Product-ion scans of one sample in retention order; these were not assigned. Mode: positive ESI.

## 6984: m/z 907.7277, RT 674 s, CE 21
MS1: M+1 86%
MAJOR (over 30%)	907.728
MINOR (up to 5%)	148.950	184.074	223.810	225.783	355.068	356.072	465.260	665.520	797.562

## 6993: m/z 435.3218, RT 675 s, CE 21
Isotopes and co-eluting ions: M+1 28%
MAJOR (over 30%)	435.324
MODERATE (5 to 30%)	88.042	116.878	381.669	392.849

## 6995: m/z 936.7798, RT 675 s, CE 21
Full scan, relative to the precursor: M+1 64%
MAJOR (over 30%)	125.033	291.071	478.799	850.123

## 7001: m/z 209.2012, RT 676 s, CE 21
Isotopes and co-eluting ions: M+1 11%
MAJOR (over 30%)	209.201
MINOR (up to 5%)	149.023	167.034

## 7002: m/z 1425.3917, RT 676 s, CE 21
MAJOR (over 30%)	149.045	221.084	225.043	239.095	281.051	299.062	341.018	355.070	356.071	359.029	429.088
MODERATE (5 to 30%)	222.085	282.052	283.047	285.009	295.103	300.063	301.060	357.069	360.029	361.026	415.037	416.037	430.089	431.085	503.106	1409.365	1425.396

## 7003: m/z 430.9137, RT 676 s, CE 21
MAJOR (over 30%)	158.964
MODERATE (5 to 30%)	60.081	64.977	430.915
MINOR (up to 5%)	98.984	311.002	311.294

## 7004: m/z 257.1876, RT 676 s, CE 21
MAJOR (over 30%)	257.188
MINOR (up to 5%)	144.171	162.966	163.984	185.906	195.012	196.006

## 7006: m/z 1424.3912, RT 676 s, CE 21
MAJOR (over 30%)	1424.389
MODERATE (5 to 30%)	149.045	221.084	225.043	239.095	281.051	295.103	299.061	341.017	355.070	359.029	415.036	429.088
MINOR (up to 5%)	167.055	207.032	227.022	248.742	285.009	300.063	369.120	400.985	489.055	503.106	984.455	1220.808	1407.365	1408.354	1409.381

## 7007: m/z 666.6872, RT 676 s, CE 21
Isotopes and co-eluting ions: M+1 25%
MAJOR (over 30%)	102.128
MODERATE (5 to 30%)	210.785	276.098	565.564	610.398	666.685
MINOR (up to 5%)	118.845	121.096	150.827

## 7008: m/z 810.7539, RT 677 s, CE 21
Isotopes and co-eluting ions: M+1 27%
MAJOR (over 30%)	810.751
MODERATE (5 to 30%)	85.014	184.073	245.984	639.729	643.437

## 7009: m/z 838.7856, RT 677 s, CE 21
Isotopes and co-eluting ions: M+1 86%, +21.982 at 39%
MAJOR (over 30%)	88.112	158.964	838.788
MODERATE (5 to 30%)	107.852	215.241	234.818	430.913	653.550

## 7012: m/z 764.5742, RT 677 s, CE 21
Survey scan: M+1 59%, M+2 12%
MAJOR (over 30%)	102.128	764.574

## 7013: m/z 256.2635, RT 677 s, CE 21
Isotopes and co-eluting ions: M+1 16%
MAJOR (over 30%)	256.263
MINOR (up to 5%)	194.009

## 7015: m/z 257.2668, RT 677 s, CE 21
MAJOR (over 30%)	257.267
MINOR (up to 5%)	61.000	143.889	148.096	195.013	196.006	214.999	216.184	247.778

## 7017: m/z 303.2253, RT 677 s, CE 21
MAJOR (over 30%)	102.128
MODERATE (5 to 30%)	53.117	53.530	58.946	70.658	88.112	131.491	135.388	151.758

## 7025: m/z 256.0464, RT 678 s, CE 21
MAJOR (over 30%)	194.009	256.046

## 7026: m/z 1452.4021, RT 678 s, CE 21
MAJOR (over 30%)	186.836	229.253	454.300	787.236	936.973	978.424	1373.288	1434.980

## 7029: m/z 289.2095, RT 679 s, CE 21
MAJOR (over 30%)	88.112
MODERATE (5 to 30%)	58.979	58.982	176.803	180.189	278.230

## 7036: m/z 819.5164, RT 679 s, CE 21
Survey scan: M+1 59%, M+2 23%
MAJOR (over 30%)	102.028	112.016	156.175	158.016	424.926	443.439	533.308	535.632	549.487	550.493

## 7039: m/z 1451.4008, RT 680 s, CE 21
MAJOR (over 30%)	153.115	167.070	181.234	280.930	674.618	682.139	1451.407
MODERATE (5 to 30%)	239.219	509.205

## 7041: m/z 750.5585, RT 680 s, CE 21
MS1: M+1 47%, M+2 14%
MAJOR (over 30%)	88.112	750.558

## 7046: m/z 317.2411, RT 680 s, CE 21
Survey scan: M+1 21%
MAJOR (over 30%)	102.128
MODERATE (5 to 30%)	83.960	111.964

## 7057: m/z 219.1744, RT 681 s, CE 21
MAJOR (over 30%)	219.174
MINOR (up to 5%)	177.091	202.065

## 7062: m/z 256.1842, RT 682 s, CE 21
MAJOR (over 30%)	256.184
MINOR (up to 5%)	88.076	125.107	174.106	194.009

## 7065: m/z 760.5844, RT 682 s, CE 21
MAJOR (over 30%)	184.073	760.584
MODERATE (5 to 30%)	128.860	149.045	281.052	283.048	299.062	301.059	355.070	359.029	417.035	429.088	431.090	505.104	506.810
MINOR (up to 5%)	123.015	125.069	140.905	167.056	232.053	316.275	325.062	385.857	416.038	430.086	484.987	635.241

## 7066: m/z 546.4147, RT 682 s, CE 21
MAJOR (over 30%)	156.138	157.201	310.747	323.229	363.948

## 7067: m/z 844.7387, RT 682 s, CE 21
MAJOR (over 30%)	575.504	844.742
MODERATE (5 to 30%)	114.872	170.205	184.073	206.140	221.839	225.993	266.961	318.198	401.957	545.451	573.486	599.505	690.102	697.671

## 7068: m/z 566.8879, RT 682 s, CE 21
MAJOR (over 30%)	158.964	203.085	281.294	282.279	299.306	300.307	310.309	310.329	311.314	328.341	430.913
MODERATE (5 to 30%)	64.977	80.017	81.925	89.011	99.950	157.017	180.918	228.057	282.298	283.283	292.303	309.328	311.336	314.781	327.339	512.675	548.557

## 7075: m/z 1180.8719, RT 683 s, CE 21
MAJOR (over 30%)	391.353	828.250	832.103	1048.770	1135.671

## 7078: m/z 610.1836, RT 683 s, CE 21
MAJOR (over 30%)	355.071	610.184
MODERATE (5 to 30%)	93.947	221.084	239.095	487.395	537.535

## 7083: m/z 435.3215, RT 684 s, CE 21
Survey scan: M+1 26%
MAJOR (over 30%)	60.962	85.939	215.178	435.325

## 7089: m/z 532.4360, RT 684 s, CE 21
MAJOR (over 30%)	111.983	126.102	142.123	172.939	223.882	225.996

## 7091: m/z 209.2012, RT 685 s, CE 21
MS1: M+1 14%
MAJOR (over 30%)	209.201
MINOR (up to 5%)	149.023	167.034

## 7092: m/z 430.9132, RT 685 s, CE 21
MAJOR (over 30%)	158.964
MODERATE (5 to 30%)	60.081	64.977	430.914
MINOR (up to 5%)	67.064	100.891	110.994	201.855	311.293	349.006	368.266

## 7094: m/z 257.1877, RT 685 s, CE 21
MAJOR (over 30%)	257.188
MINOR (up to 5%)	65.945	120.124	195.013	230.116

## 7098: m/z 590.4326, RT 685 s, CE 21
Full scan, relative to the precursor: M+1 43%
MAJOR (over 30%)	102.128	202.089	590.432
MODERATE (5 to 30%)	79.936	154.154	205.145	288.168	300.701	365.694	446.453

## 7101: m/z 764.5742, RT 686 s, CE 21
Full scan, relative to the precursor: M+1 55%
MAJOR (over 30%)	102.128	764.574

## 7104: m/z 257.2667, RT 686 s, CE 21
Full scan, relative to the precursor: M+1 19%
MAJOR (over 30%)	257.267
MINOR (up to 5%)	104.011	152.847	174.099	195.012	196.005	217.255

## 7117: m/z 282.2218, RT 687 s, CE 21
MAJOR (over 30%)	282.222
MINOR (up to 5%)	94.897	106.074	130.048	155.849	174.893	192.030	213.027

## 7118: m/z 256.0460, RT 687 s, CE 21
MAJOR (over 30%)	194.009	256.046
MODERATE (5 to 30%)	88.076	125.107

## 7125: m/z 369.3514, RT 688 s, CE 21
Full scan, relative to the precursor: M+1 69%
MAJOR (over 30%)	369.352
MODERATE (5 to 30%)	96.922
MINOR (up to 5%)	63.981	135.117	223.192	240.081	244.948	294.858	321.287	347.904

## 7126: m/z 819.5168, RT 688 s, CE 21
MAJOR (over 30%)	99.925	156.175	202.065	272.337	549.485	575.500	584.776	811.880

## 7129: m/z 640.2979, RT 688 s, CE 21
MAJOR (over 30%)	102.128
MODERATE (5 to 30%)	70.969	93.861	97.070	103.131	111.921	157.132	339.344	595.634

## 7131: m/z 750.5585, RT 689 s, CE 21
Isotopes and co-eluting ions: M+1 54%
MAJOR (over 30%)	88.112	750.558

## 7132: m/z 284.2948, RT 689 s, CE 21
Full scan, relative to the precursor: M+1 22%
MAJOR (over 30%)	284.295
MINOR (up to 5%)	203.085

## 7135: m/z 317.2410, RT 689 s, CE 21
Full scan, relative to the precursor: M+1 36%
MAJOR (over 30%)	102.128
MODERATE (5 to 30%)	94.051	215.905	241.776	268.137

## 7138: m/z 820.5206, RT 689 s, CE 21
MAJOR (over 30%)	521.456	547.472	549.487	575.503
MODERATE (5 to 30%)	95.086	237.221	523.471	577.520
MINOR (up to 5%)	97.101	109.101	111.117	121.101	123.117	135.116	137.132	219.210	285.242	311.257	313.274	339.288	476.566	549.434	603.532	803.714

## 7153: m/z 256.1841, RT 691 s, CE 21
MAJOR (over 30%)	256.184
MODERATE (5 to 30%)	194.009
MINOR (up to 5%)	88.076	125.107

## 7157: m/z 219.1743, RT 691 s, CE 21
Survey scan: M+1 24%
MAJOR (over 30%)	219.174
MINOR (up to 5%)	63.091	106.057	111.881	133.894	147.815	154.998	177.091	202.089

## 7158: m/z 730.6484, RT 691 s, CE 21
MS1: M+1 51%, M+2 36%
MAJOR (over 30%)	120.839	133.907	180.076	184.074	201.068	239.905	377.429	482.255	730.648

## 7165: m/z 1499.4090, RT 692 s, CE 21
MAJOR (over 30%)	221.085	225.043	239.095	281.051	299.062	341.017	355.070	359.029	429.089
MODERATE (5 to 30%)	167.055	222.085	282.051	283.048	285.009	295.102	300.062	342.018	356.070	357.067	360.028	369.122	415.037	416.038	430.088	431.086	503.107	1483.376	1499.415

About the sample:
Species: Homo sapiens; human cytomegalovirus
Acquired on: Thermo Orbitrap Exploris 240
Dose: 100 ug/mL
Time: 72 hours post infection
Material: cultured primary fibroblast cells
Method: positive mode, reversed phase C18
Treatment: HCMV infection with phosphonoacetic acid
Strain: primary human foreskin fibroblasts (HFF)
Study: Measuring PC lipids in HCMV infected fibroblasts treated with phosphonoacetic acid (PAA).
